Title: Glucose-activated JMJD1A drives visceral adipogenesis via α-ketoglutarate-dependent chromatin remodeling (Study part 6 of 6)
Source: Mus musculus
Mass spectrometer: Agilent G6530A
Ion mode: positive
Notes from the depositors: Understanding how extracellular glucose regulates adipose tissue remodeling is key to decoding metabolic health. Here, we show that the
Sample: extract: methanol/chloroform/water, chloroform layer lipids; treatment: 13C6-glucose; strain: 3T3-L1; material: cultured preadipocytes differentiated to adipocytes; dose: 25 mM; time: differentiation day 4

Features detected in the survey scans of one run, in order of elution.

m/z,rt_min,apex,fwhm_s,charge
253.182,2.90,3.4e2,4,-
117.095,2.90,3.2e2,8,-
122.093,2.90,2.9e2,21,-
163.133,2.91,3.0e2,15,-
280.160,2.91,2.8e2,5,-
237.183,2.92,5.5e2,46,-
414.300,2.92,5.3e2,46,-
122.098,2.92,3.0e2,9,-
157.130,2.92,2.8e2,3,-
225.130,2.93,5.7e2,9,-
436.340,2.93,3.9e2,39,-
187.133,2.94,4.0e2,7,-
284.295,2.94,3.2e2,16,-
205.064,2.94,3.2e2,5,-
269.215,2.97,5.0e2,11,-
199.169,2.97,2.8e2,9,-
209.062,3.00,6.8e2,4,-
102.126,3.00,3.7e2,9,-
239.144,3.00,2.9e2,5,-
252.190,3.01,7.7e2,33,-
312.323,3.04,5.6e2,14,-
134.080,3.04,4.2e2,51,-
123.054,3.05,2.9e2,11,-
184.073,3.06,3.3e2,4,-
366.372,3.08,5.1e2,25,-
392.287,3.09,3.7e2,8,-
109.074,3.09,3.1e2,7,-
158.155,3.10,7.9e2,23,-
269.212,3.11,4.5e2,12,-
167.107,3.11,2.8e2,7,-
205.069,3.13,3.4e2,19,-
148.095,3.13,2.9e2,17,-
115.076,3.14,3.0e2,5,-
104.070,3.14,2.8e2,3,-
130.160,3.15,9.2e2,123,-
393.336,3.15,3.2e2,18,-
387.274,3.15,2.9e2,5,-
280.161,3.18,3.6e2,15,-
225.131,3.19,6.7e2,48,-
111.089,3.19,3.4e2,20,-
